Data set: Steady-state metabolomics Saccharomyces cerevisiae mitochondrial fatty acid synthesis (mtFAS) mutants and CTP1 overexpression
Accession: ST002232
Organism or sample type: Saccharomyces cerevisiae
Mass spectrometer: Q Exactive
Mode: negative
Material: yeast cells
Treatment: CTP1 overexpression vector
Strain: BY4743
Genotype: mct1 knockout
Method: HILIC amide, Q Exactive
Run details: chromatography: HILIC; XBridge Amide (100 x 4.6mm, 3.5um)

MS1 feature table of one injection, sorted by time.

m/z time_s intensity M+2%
144.021 287 2.1e6 -
97.005 287 1.5e6 -
141.021 287 2.2e6 -
135.895 288 5.7e6 -
135.971 288 2.4e6 -
153.869 288 2.1e6 -
344.112 288 4.2e6 -
530.301 288 2.5e6 -
287.140 288 1.5e6 -
602.219 288 2.2e6 -
604.216 288 1.8e6 -
106.045 289 4.2e6 -
131.041 290 2.4e6 -
253.217 290 2.1e6 -
106.045 291 3.7e6 -
141.021 291 2.6e6 -
121.028 291 2.6e6 -
106.046 291 2.1e6 -
145.016 291 2.0e6 -
82.041 293 3.9e6 -
82.030 293 3.9e6 -
91.034 293 2.0e6 -
124.016 293 1.9e6 -
198.042 293 1.8e6 -
141.021 293 3.6e6 -
121.029 293 3.5e6 -
131.041 293 3.4e6 -
144.021 293 2.2e6 -
253.084 293 2.2e6 -
121.056 293 1.8e6 -
108.034 293 1.7e6 -
136.892 294 6.8e6 -
170.024 294 4.4e6 -
243.135 294 2.4e6 -
82.041 295 4.5e6 -
106.045 295 3.9e6 -
81.046 295 2.5e6 -
99.020 295 3.7e6 -
97.005 295 2.9e6 -
106.046 295 2.4e6 -
138.031 295 2.3e6 -
685.351 295 1.5e6 -
108.021 296 3.8e6 -
159.032 296 6.2e6 -
141.021 296 3.0e6 -
144.044 296 2.7e6 -
145.016 296 2.2e6 -
133.016 296 1.5e6 -
156.032 296 1.5e6 -
134.040 297 1.6e6 -
82.030 297 4.9e6 -
119.045 297 2.2e6 -
121.028 298 2.4e6 -
82.030 299 4.0e6 -
134.042 300 6.7e6 -
134.895 300 6.3e6 -
553.334 300 4.9e6 -
136.892 300 2.3e6 -
563.347 300 2.4e6 -
133.041 300 4.5e6 -
118.005 300 1.9e6 -
82.030 301 4.4e6 -
97.005 301 2.7e6 -
77.014 301 2.3e6 -
122.056 301 1.8e6 -
91.034 301 1.7e6 -
99.020 301 3.4e6 -
121.028 302 3.6e6 -
106.045 302 3.5e6 -
131.041 302 3.3e6 -
141.021 302 3.2e6 -
119.049 302 1.9e6 -
135.057 302 1.8e6 -
566.347 302 2.0e6 -
134.895 302 6.1e6 -
539.319 302 5.6e6 -
81.046 303 2.3e6 -
82.041 303 4.1e6 -
82.030 303 4.4e6 -
81.046 303 2.5e6 -
136.892 304 4.5e6 -
106.045 304 3.1e6 -
590.277 305 2.0e6 -
82.041 305 4.0e6 -
170.024 305 1.0e7 -
132.868 305 5.8e6 -
135.895 305 4.3e6 -
172.021 305 3.2e6 -
135.971 305 2.0e6 -
82.030 305 5.0e6 -
106.046 306 2.1e6 -
82.041 306 4.3e6 -
134.041 307 3.2e6 -
170.047 307 6.1e6 -
133.041 307 4.5e6 -
131.041 307 4.1e6 -
132.040 307 3.8e6 -
121.028 307 2.8e6 -
141.021 307 2.8e6 -
118.005 307 2.5e6 -
173.066 307 2.0e6 -
209.058 307 1.5e6 -
136.892 308 5.1e6 -
298.070 308 2.2e6 -
170.024 309 1.0e7 -
114.056 309 9.5e6 -
233.972 309 5.2e6 -
243.135 309 4.8e6 -
172.021 309 3.5e6 -
279.039 309 2.6e6 -
298.070 309 2.4e6 -
91.034 309 1.6e6 -
144.044 310 2.7e6 -
156.057 310 4.9e6 -
99.020 310 3.3e6 -
82.030 311 5.3e6 -
131.041 311 3.3e6 -
146.047 311 3.2e6 -
82.041 311 4.9e6 -
119.049 311 1.9e6 -
305.127 312 1.5e6 -
82.030 312 3.2e6 -
92.029 312 1.6e6 -
114.056 312 8.2e6 -
170.024 312 7.7e6 -
135.895 312 4.9e6 -
243.135 312 2.8e6 -
135.971 312 2.4e6 -
298.070 312 2.2e6 -
123.902 312 2.0e6 -
537.331 313 2.2e6 -
150.042 313 1.8e6 -
159.043 313 1.5e6 -
92.029 313 1.5e6 -
529.290 313 3.6e6 -
558.331 314 1.6e6 -
540.331 314 1.6e6 -
136.892 314 3.9e6 -
279.039 314 3.3e6 -
233.972 314 2.7e6 -
81.046 315 2.8e6 -
293.052 315 1.6e6 -
82.030 316 4.4e6 -
106.046 316 1.8e6 -
106.045 317 5.3e6 -
133.041 317 4.5e6 -
107.038 317 3.6e6 -
132.040 317 3.5e6 -
131.041 317 3.1e6 -
119.045 317 2.5e6 -
176.058 317 2.1e6 -
173.058 317 1.7e6 -
276.100 317 1.6e6 -
120.061 317 1.6e6 -
239.069 317 2.0e6 -
279.039 318 8.4e6 -
170.024 318 6.7e6 -
234.957 318 6.4e6 -
114.056 318 5.3e6 -
85.004 318 5.3e6 -
298.070 318 3.4e6 -
135.971 318 3.1e6 -
281.036 318 2.1e6 -
82.041 319 3.9e6 -
82.030 319 3.9e6 -
554.345 319 1.8e6 -
293.052 319 2.2e6 -
158.047 320 7.6e6 -
171.032 320 1.8e6 -
291.111 321 1.7e6 -
187.074 321 3.3e6 -
250.085 321 2.0e6 -
106.045 321 4.8e6 -
131.045 321 3.2e6 -
134.060 321 3.0e6 -
144.021 321 2.8e6 -
94.005 321 1.5e6 -
119.049 321 1.5e6 -
82.030 321 4.4e6 -
293.052 322 2.4e6 -
553.335 322 6.8e6 -
234.957 322 2.0e6 -
253.217 322 2.0e6 -
82.041 323 3.6e6 -
89.015 323 8.7e6 -
155.037 323 7.5e6 -
119.025 323 6.8e6 -
143.037 323 6.6e6 -
159.032 323 6.3e6 -
170.047 323 5.3e6 -
82.030 323 5.2e6 -
107.038 323 3.8e6 -
146.056 323 3.6e6 -
141.021 323 3.3e6 -
104.026 323 3.3e6 -
132.021 323 3.3e6 -
135.020 323 2.7e6 -
186.042 323 2.6e6 -
119.037 323 2.5e6 -
77.014 323 2.2e6 -
129.034 323 1.9e6 -
173.066 323 1.8e6 -
96.009 323 1.8e6 -
123.032 323 1.8e6 -
145.016 323 1.7e6 -
103.018 323 1.5e6 -
107.025 324 9.6e6 -
149.047 324 8.2e6 -
147.032 324 6.9e6 -
120.021 324 6.7e6 -
182.047 324 5.6e6 9
117.021 324 4.9e6 -
108.021 324 4.9e6 -
99.020 324 3.7e6 -
144.044 324 3.2e6 -
124.016 324 2.3e6 -
189.042 324 2.1e6 -
197.058 324 2.1e6 -
133.016 324 1.9e6 -
135.057 324 1.9e6 -
177.042 324 1.7e6 -
120.061 324 1.5e6 -
135.026 325 1.6e6 -
97.005 325 3.1e6 -
102.010 325 2.2e6 -
106.045 326 5.9e6 -
141.021 326 3.4e6 -
118.005 326 2.8e6 -
148.063 326 2.6e6 -
84.029 326 2.3e6 -
198.042 326 2.2e6 -
255.233 326 1.7e6 -
576.342 326 3.4e6 -
136.892 327 7.0e6 -
234.957 327 6.9e6 -
111.020 327 3.3e6 -
174.042 327 2.3e6 -
82.041 327 6.2e6 -
81.046 327 2.8e6 -
529.290 327 5.0e6 -
590.277 327 2.4e6 -
93.029 327 1.8e6 -
553.334 327 1.0e7 -
571.289 327 1.6e6 -
279.039 328 6.2e6 -
135.971 328 1.8e6 -
530.283 328 5.7e6 -
610.246 328 1.5e6 -
134.895 329 9.6e6 -
234.957 329 7.1e6 -
298.070 329 3.0e6 -
136.892 329 2.8e6 -
281.036 329 1.9e6 -
555.305 329 2.0e6 -
106.045 330 4.2e6 -
309.026 330 2.4e6 -
630.356 331 3.8e6 -
293.052 331 3.4e6 -
558.332 331 2.3e6 -
110.025 331 1.6e6 -
116.929 331 9.4e6 -
536.319 331 8.7e6 -
82.041 331 3.9e6 -
134.024 332 1.9e6 -
234.957 332 6.3e6 -
136.892 332 5.5e6 -
238.085 333 3.3e6 -
141.021 333 3.0e6 -
171.031 333 1.7e6 -
143.037 333 7.0e6 -
120.021 333 6.6e6 -
147.032 333 6.4e6 -
159.032 333 6.3e6 -
170.047 333 5.8e6 -
117.021 333 3.8e6 -
99.020 333 3.7e6 -
132.021 333 3.3e6 -
97.005 333 2.8e6 -
186.042 333 2.7e6 -
158.056 333 2.6e6 -
146.047 333 2.5e6 -
144.021 333 2.5e6 -
212.058 333 2.5e6 -
102.010 333 2.4e6 -
227.069 333 1.8e6 -
215.069 333 1.8e6 -
198.042 333 1.7e6 -
133.016 333 1.7e6 -
235.074 333 1.6e6 -
82.041 333 4.0e6 -
82.030 334 4.1e6 -
282.111 334 1.6e6 -
215.058 334 1.6e6 -
479.298 334 5.0e6 -
92.029 334 3.0e6 -
279.039 335 4.5e6 -
135.051 335 2.6e6 -
530.283 335 4.5e6 -
590.277 335 2.3e6 -
136.892 336 3.4e6 -
82.030 336 4.8e6 -
630.354 336 2.9e6 -
537.321 336 1.6e6 -
540.320 336 1.5e6 -
136.029 337 4.4e6 -
113.025 337 1.5e6 -
82.030 337 4.7e6 -
234.957 339 7.8e6 -
136.892 339 3.9e6 -
254.116 339 3.4e6 -
134.052 339 2.3e6 -
539.319 339 6.7e6 -
293.052 339 3.6e6 -
309.026 339 2.9e6 -
558.331 339 1.5e6 -
82.041 340 4.9e6 -
106.046 341 1.9e6 -
93.010 341 8.3e6 -
120.021 341 6.4e6 -
147.032 341 6.3e6 -
159.031 341 5.3e6 -
108.021 341 4.8e6 -
106.038 341 4.3e6 -
106.045 341 3.8e6 -
121.028 341 3.4e6 -
99.020 341 3.2e6 -
81.046 341 3.0e6 -
144.044 341 2.3e6 -
97.005 341 2.0e6 -
145.016 341 1.9e6 -
198.042 341 1.8e6 -
106.036 341 1.7e6 -
134.895 341 9.5e6 -
141.021 341 3.8e6 -
136.892 341 3.1e6 -
118.005 341 2.2e6 -
176.058 341 1.8e6 -
293.052 342 3.1e6 -
309.026 342 2.4e6 -
529.290 342 1.8e6 -
82.041 342 4.8e6 -
171.032 343 1.7e6 -
136.892 344 3.1e6 -
82.030 344 5.5e6 -
131.062 344 2.0e6 -
452.280 344 5.9e6 -
526.315 345 1.8e6 -
309.026 345 1.6e6 -
82.041 345 5.5e6 -
106.045 345 3.5e6 -
121.060 345 2.4e6 -
106.046 345 1.7e6 -
156.057 345 8.3e6 -
158.073 345 4.6e6 -
81.046 345 3.7e6 -
117.046 345 2.8e6 -
129.046 345 2.2e6 -
118.005 345 2.0e6 -
103.031 345 1.5e6 -
255.233 345 1.8e6 -
453.282 346 1.6e6 -
150.068 347 1.0e7 -
123.057 347 9.5e6 -
82.041 347 6.3e6 -
110.036 347 5.3e6 -
108.057 347 4.1e6 -
106.045 347 4.0e6 -
203.094 347 2.8e6 -
94.041 347 2.0e6 -
215.094 347 2.0e6 -
93.046 347 1.9e6 -
145.060 347 1.6e6 -
160.052 348 7.0e6 -
117.021 348 4.2e6 -
141.021 348 3.8e6 -
121.028 348 3.4e6 -
144.021 348 2.8e6 -
129.034 348 2.3e6 -
124.016 348 2.3e6 -
203.058 348 2.2e6 -
154.041 348 2.0e6 -
119.049 348 1.9e6 -
102.010 348 1.9e6 -
145.016 348 1.9e6 -
133.016 348 1.9e6 -
208.063 348 1.6e6 -
142.041 348 7.0e6 -
205.073 348 5.2e6 -
79.030 348 3.1e6 -
222.079 348 2.6e6 -
132.061 348 2.5e6 -
509.300 349 1.7e6 -
82.041 349 5.0e6 -
81.046 349 4.0e6 -
512.299 350 2.0e6 -
136.892 350 3.5e6 -
190.018 350 2.6e6 -
132.868 350 1.7e6 -
85.004 351 4.5e6 -
121.028 351 2.3e6 -
